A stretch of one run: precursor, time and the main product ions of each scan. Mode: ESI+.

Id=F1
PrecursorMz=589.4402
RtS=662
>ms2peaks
[111.0306, 67]
[183.1001, 84]
[185.1488, 58]
[275.1559, 60]
[277.1331, 72]
[283.2617, 182]
[303.1575, 134]
[304.2119, 58]
[305.1713, 999]
[306.1728, 219]
[319.1862, 236]
[587.4071, 100]
[587.5444, 203]
[589.4403, 535]
END

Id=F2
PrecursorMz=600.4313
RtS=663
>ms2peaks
[157.1207, 92]
[217.1245, 86]
[261.1840, 247]
[279.1949, 197]
[317.1724, 149]
[318.1769, 113]
[319.1864, 999]
[320.1894, 112]
[411.3606, 159]
[443.3522, 413]
[444.3475, 134]
[505.3352, 108]
[597.4717, 87]
[600.4331, 229]
END

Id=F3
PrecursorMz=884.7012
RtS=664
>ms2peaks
[109.1024, 146]
[117.0902, 149]
[157.1242, 216]
[175.1362, 160]
[183.2041, 131]
[227.2003, 999]
[233.1733, 164]
[283.2576, 136]
[293.2111, 145]
[465.3693, 162]
[707.4652, 133]
[881.6192, 168]
[881.6613, 185]
[884.7044, 490]
END

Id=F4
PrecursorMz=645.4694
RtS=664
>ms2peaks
[151.1211, 93]
[309.2766, 90]
[331.1701, 92]
[333.1689, 276]
[359.1962, 125]
[362.2428, 93]
[385.2360, 165]
[386.2279, 97]
[576.5083, 114]
[631.4790, 99]
[642.4731, 94]
[643.4397, 302]
[643.4940, 162]
[645.4668, 999]
END

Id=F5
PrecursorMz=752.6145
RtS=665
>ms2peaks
[105.0693, 76]
[118.1194, 73]
[133.0846, 83]
[146.9810, 71]
[158.9659, 76]
[227.1987, 632]
[228.2023, 69]
[271.2784, 69]
[315.2936, 88]
[319.2210, 70]
[471.2746, 92]
[748.5588, 110]
[750.5878, 66]
[752.6054, 999]
END

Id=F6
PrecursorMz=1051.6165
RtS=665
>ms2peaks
[327.8674, 44]
[353.3001, 40]
[453.0343, 52]
[454.0289, 90]
[515.3699, 52]
[688.4672, 39]
[751.3267, 42]
[764.5627, 47]
[843.6160, 44]
[968.1640, 42]
[1021.3788, 43]
[1047.6902, 46]
[1049.5896, 207]
[1051.6193, 999]
END

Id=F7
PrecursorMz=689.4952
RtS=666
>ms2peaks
[275.1200, 121]
[283.2608, 210]
[307.2645, 294]
[309.2755, 413]
[339.3246, 117]
[405.2200, 170]
[405.2642, 189]
[495.3980, 134]
[497.4189, 129]
[517.3788, 131]
[686.4956, 169]
[686.5540, 145]
[687.4795, 260]
[689.4969, 999]
END

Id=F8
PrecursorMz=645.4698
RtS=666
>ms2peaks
[233.0779, 127]
[283.2583, 187]
[293.1671, 131]
[308.2602, 127]
[331.1580, 189]
[333.1672, 282]
[359.2199, 199]
[361.1937, 154]
[386.2410, 257]
[579.4487, 166]
[642.4865, 212]
[643.4561, 261]
[643.4944, 225]
[645.4707, 999]
END

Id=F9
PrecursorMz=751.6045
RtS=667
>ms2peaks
[95.0505, 36]
[157.1206, 45]
[199.0916, 41]
[227.2014, 451]
[228.2017, 118]
[309.2758, 67]
[310.2856, 85]
[311.2874, 45]
[405.3339, 38]
[469.2900, 37]
[749.4932, 39]
[749.5653, 107]
[749.6631, 41]
[751.6004, 999]
END

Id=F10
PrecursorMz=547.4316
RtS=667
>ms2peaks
[97.0625, 53]
[105.0728, 48]
[113.0559, 46]
[137.0550, 68]
[223.1205, 49]
[233.1125, 117]
[235.1297, 999]
[237.1107, 55]
[239.2056, 52]
[337.1061, 100]
[361.2661, 54]
[545.3674, 102]
[545.4184, 313]
[547.4290, 279]
END

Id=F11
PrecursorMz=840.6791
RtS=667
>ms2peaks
[121.0606, 55]
[150.9321, 55]
[186.1269, 62]
[227.1991, 999]
[228.2006, 115]
[247.2063, 67]
[271.2304, 57]
[283.2632, 138]
[284.2635, 66]
[344.8997, 71]
[837.6362, 100]
[838.5547, 86]
[838.6404, 70]
[840.6816, 293]
END

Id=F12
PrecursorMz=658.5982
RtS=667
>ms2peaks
[133.0877, 74]
[151.1476, 56]
[284.2627, 55]
[309.2778, 999]
[310.2776, 225]
[311.2834, 88]
[361.2357, 61]
[375.2141, 62]
[375.2421, 68]
[403.2419, 135]
[404.2415, 81]
[591.4840, 57]
[655.5081, 139]
[656.5084, 81]
END

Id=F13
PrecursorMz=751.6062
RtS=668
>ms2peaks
[133.1000, 70]
[227.1280, 86]
[227.1997, 850]
[228.2018, 97]
[301.1750, 59]
[309.2769, 166]
[310.2857, 184]
[351.2103, 52]
[497.3156, 57]
[748.5563, 102]
[748.6230, 55]
[749.5121, 82]
[749.5742, 68]
[751.6070, 999]
END

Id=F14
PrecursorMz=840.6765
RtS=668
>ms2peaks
[227.2013, 999]
[228.2057, 109]
[283.2616, 81]
[291.2371, 53]
[301.1712, 53]
[315.2922, 99]
[333.2499, 49]
[386.2085, 52]
[514.3571, 54]
[555.3586, 51]
[837.5706, 55]
[838.6014, 79]
[838.6506, 84]
[840.6819, 216]
END

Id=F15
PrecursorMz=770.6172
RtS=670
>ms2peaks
[209.1669, 63]
[260.2436, 68]
[277.2185, 73]
[283.2603, 89]
[284.2657, 178]
[337.1010, 108]
[401.2860, 63]
[485.2965, 81]
[487.2943, 139]
[703.5795, 68]
[767.5939, 500]
[768.5455, 101]
[768.6042, 229]
[770.6214, 999]
END

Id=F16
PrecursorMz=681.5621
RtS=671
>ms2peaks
[283.2621, 64]
[284.2650, 35]
[285.2679, 12]
[337.1049, 163]
[338.1071, 33]
[338.1403, 13]
[365.1353, 431]
[366.1355, 97]
[367.1388, 19]
[399.2134, 26]
[403.2419, 16]
[527.4042, 16]
[679.5515, 175]
[681.5636, 999]
END

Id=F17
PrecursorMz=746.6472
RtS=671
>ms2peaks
[127.1549, 30]
[135.1223, 29]
[195.1385, 27]
[262.2494, 61]
[309.2766, 999]
[310.2792, 169]
[315.2871, 28]
[337.2618, 26]
[409.2607, 30]
[725.8020, 26]
[743.5560, 61]
[744.5113, 89]
[744.5551, 70]
[744.8370, 67]
END

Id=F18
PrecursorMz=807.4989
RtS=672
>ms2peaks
[283.2620, 184]
[284.2588, 24]
[307.2647, 50]
[323.2563, 25]
[337.1012, 205]
[338.1048, 27]
[381.2583, 79]
[382.2714, 28]
[493.3834, 999]
[494.3905, 234]
[495.3935, 64]
[803.6085, 21]
[804.6710, 26]
[805.5818, 33]
END

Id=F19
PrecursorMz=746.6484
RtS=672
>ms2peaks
[133.0862, 35]
[139.1138, 34]
[177.1087, 40]
[269.1377, 41]
[308.2585, 40]
[309.2765, 999]
[310.2802, 225]
[441.3510, 37]
[525.8401, 33]
[676.5071, 43]
[743.5556, 102]
[743.6072, 50]
[744.5519, 72]
[744.8423, 40]
END

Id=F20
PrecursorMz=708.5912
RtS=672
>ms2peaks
[89.0590, 62]
[93.0689, 41]
[95.0833, 55]
[184.0701, 42]
[195.1481, 43]
[221.1531, 51]
[227.1659, 58]
[227.1989, 999]
[228.2020, 119]
[365.1350, 861]
[366.1360, 227]
[427.2997, 53]
[453.2897, 47]
[705.5110, 65]
END

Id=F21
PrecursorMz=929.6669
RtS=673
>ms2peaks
[117.0890, 526]
[157.1209, 292]
[186.1238, 192]
[233.1735, 535]
[291.2222, 203]
[302.2053, 350]
[319.7347, 198]
[619.3977, 217]
[621.4261, 236]
[926.6861, 223]
[927.1885, 317]
[927.6501, 302]
[927.6816, 313]
[929.6549, 999]
END

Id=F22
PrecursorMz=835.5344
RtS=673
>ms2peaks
[227.1956, 30]
[245.1642, 28]
[309.2755, 97]
[365.1335, 766]
[366.1386, 220]
[381.2620, 70]
[415.2595, 30]
[493.3826, 999]
[494.3886, 352]
[495.3810, 47]
[764.5641, 41]
[831.6081, 36]
[832.6657, 27]
[833.6462, 39]
END

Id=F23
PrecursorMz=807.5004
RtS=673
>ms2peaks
[145.1022, 12]
[283.2618, 50]
[284.2645, 17]
[307.2606, 12]
[309.2789, 14]
[337.1040, 300]
[337.1585, 10]
[338.1068, 63]
[339.1172, 12]
[381.2618, 53]
[382.2627, 12]
[493.3847, 999]
[494.3898, 241]
[495.3893, 64]
END

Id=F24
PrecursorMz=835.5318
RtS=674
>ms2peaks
[117.0909, 24]
[227.2001, 23]
[309.2762, 113]
[310.2818, 23]
[365.1347, 858]
[366.1381, 158]
[367.1422, 38]
[381.2576, 51]
[493.3854, 999]
[494.3877, 328]
[495.3943, 62]
[764.5518, 21]
[831.6328, 22]
[833.6893, 39]
END

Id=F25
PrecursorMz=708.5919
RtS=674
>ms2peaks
[117.0923, 49]
[133.0827, 35]
[139.1084, 34]
[227.1994, 999]
[228.2010, 173]
[271.2188, 31]
[303.2263, 35]
[337.1059, 42]
[365.1341, 623]
[366.1398, 234]
[590.4137, 35]
[705.5239, 131]
[706.5118, 56]
[706.5744, 39]
END

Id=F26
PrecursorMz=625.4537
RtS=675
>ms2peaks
[115.0740, 225]
[117.0902, 221]
[175.1347, 279]
[186.1229, 176]
[215.1459, 106]
[233.1755, 234]
[389.2482, 163]
[447.2914, 288]
[503.3123, 124]
[506.3339, 123]
[563.3767, 223]
[621.4253, 213]
[623.4536, 184]
[623.5206, 999]
END

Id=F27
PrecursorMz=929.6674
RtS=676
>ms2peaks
[117.0919, 295]
[157.1217, 261]
[175.1319, 423]
[186.1224, 189]
[215.1428, 298]
[233.1712, 555]
[244.1635, 284]
[273.1846, 245]
[291.2135, 201]
[447.2883, 230]
[621.4166, 208]
[927.1962, 217]
[927.6978, 238]
[929.6652, 999]
END

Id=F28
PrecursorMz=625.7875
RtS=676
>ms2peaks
[115.0767, 209]
[117.0911, 457]
[157.1187, 210]
[175.1301, 208]
[233.1723, 637]
[389.2523, 407]
[447.2921, 614]
[503.3138, 206]
[505.3287, 332]
[506.3370, 180]
[621.4153, 317]
[622.4194, 201]
[623.4636, 189]
[623.5228, 999]
END

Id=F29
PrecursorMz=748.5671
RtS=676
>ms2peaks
[227.1985, 373]
[228.2012, 40]
[283.2637, 52]
[309.2773, 999]
[310.2802, 267]
[311.2835, 52]
[337.0992, 45]
[745.5354, 85]
[745.6124, 55]
[746.4944, 49]
[746.5269, 78]
[746.6262, 48]
[746.6654, 43]
[748.5615, 526]
END

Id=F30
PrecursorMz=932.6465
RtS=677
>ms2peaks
[157.1193, 195]
[175.1322, 243]
[186.1212, 509]
[233.1761, 213]
[244.1621, 328]
[447.2924, 341]
[679.4590, 206]
[737.5015, 200]
[929.1616, 517]
[929.6583, 999]
[930.1675, 634]
[930.6412, 321]
[931.1285, 295]
[932.6500, 836]
END

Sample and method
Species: Homo sapiens
Mass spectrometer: maXis
Study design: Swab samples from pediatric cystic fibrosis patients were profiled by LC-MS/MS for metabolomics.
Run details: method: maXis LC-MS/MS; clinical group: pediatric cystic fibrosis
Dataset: Pediatric CF samples
Repository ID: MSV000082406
